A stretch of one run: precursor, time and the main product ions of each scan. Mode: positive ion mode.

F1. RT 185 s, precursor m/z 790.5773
123.118:9 184.077:59 339.296:9 341.313:11 352.295:8 603.550:12 604.552:10 605.565:100 606.569:39 607.570:23

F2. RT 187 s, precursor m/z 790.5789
184.077:65 185.078:15 247.244:12 265.258:10 341.311:13 352.292:14 603.548:23 605.563:100 606.568:61 607.571:12

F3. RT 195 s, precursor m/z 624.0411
331.958:4 393.975:4 413.981:4 455.992:5 475.998:4 477.995:8 540.013:14 558.023:4 622.038:100 624.042:3

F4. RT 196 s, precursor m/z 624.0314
393.969:4 477.989:7 540.004:13 558.016:5 622.029:100 624.031:4

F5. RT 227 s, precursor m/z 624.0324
393.969:4 455.986:3 475.992:3 477.988:6 540.004:13 558.015:5 622.029:100

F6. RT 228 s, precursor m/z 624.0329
393.968:3 455.984:3 475.993:3 477.987:6 540.005:15 558.015:6 622.029:100

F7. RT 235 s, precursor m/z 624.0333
393.968:4 455.984:3 475.992:4 477.987:5 540.004:13 558.016:4 622.029:100

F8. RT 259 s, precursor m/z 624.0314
393.968:3 477.987:4 540.004:10 558.016:3 622.029:100

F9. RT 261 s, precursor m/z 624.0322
477.988:5 540.005:11 558.015:4 622.029:100

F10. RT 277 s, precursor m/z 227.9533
97.969:36 100.929:58 117.934:34 118.942:41 135.945:27 141.956:36 144.920:39 145.927:100 148.083:28 163.939:17

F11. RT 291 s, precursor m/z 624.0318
393.968:3 477.987:5 540.004:11 558.014:4 622.029:100

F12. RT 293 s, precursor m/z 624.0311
477.987:5 540.004:12 558.013:4 622.029:100

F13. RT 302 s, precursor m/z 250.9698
97.968:8 97.991:8 98.983:8 114.963:9 115.959:100 133.971:13 165.091:10 177.914:12 203.936:9 209.930:9

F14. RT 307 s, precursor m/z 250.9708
97.995:11 109.040:11 113.963:27 115.958:100 117.958:22 133.970:15 166.966:11 188.961:13 190.958:11 199.886:10

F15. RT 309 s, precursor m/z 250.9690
66.998:7 108.905:9 115.958:100 125.941:8 133.969:18 156.887:7 184.970:8 199.855:7 207.947:7 247.885:7

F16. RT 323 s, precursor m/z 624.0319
393.968:3 477.986:5 540.004:12 558.015:4 622.029:100

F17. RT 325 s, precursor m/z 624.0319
393.968:4 455.984:4 475.992:3 477.986:6 540.004:12 558.015:5 622.029:100

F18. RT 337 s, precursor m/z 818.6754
120.079:47 129.101:100 130.063:42 130.100:20 159.089:45 173.127:26 185.166:18 257.198:23 261.087:20 544.742:19

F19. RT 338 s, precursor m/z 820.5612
120.080:90 129.102:100 130.063:49 136.074:67 157.097:42 159.091:95 173.128:53 203.081:27 260.141:38 272.123:28

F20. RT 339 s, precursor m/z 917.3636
110.070:30 120.079:63 129.102:100 136.074:51 159.090:77 185.162:30 201.121:32 215.099:36 215.137:41 244.095:29

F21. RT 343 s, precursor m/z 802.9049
110.069:38 120.080:92 129.101:100 136.075:79 159.089:43 169.097:38 183.148:34 198.120:36 216.100:34 470.258:38

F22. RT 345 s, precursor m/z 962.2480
120.079:100 129.101:62 136.074:36 159.092:48 173.128:27 201.121:34 211.146:44 213.084:26 270.109:27 285.154:28

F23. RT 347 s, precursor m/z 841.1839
110.067:47 120.080:100 129.101:82 136.074:66 159.090:48 169.097:36 171.112:37 213.085:38 226.119:48 249.155:38

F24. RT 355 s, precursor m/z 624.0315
393.969:4 475.992:3 477.987:5 540.004:11 558.014:4 622.029:100

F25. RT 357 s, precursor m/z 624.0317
393.967:4 455.985:4 475.991:4 477.987:6 540.004:14 558.014:5 622.029:100

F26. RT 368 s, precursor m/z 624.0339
393.969:4 455.986:4 475.992:4 477.987:7 540.005:15 558.016:5 622.029:100

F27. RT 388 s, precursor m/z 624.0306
475.991:3 477.989:5 540.004:13 558.014:3 622.029:100 624.033:3

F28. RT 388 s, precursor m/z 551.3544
209.875:11 252.122:11 276.962:11 408.711:11 433.783:12 444.761:11 467.086:11 471.081:11 502.818:11 551.354:100

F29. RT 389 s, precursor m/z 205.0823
93.033:10 121.030:12 123.087:9 126.965:10 136.961:10 143.974:10 148.089:9 149.020:100 150.024:13 176.076:10

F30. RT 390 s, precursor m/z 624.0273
393.965:3 475.985:3 477.984:5 539.998:11 558.011:6 622.022:100

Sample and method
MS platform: maXis
This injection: run type: blank; method: aqueous extract, maXis
Project: Human dataset
MassIVE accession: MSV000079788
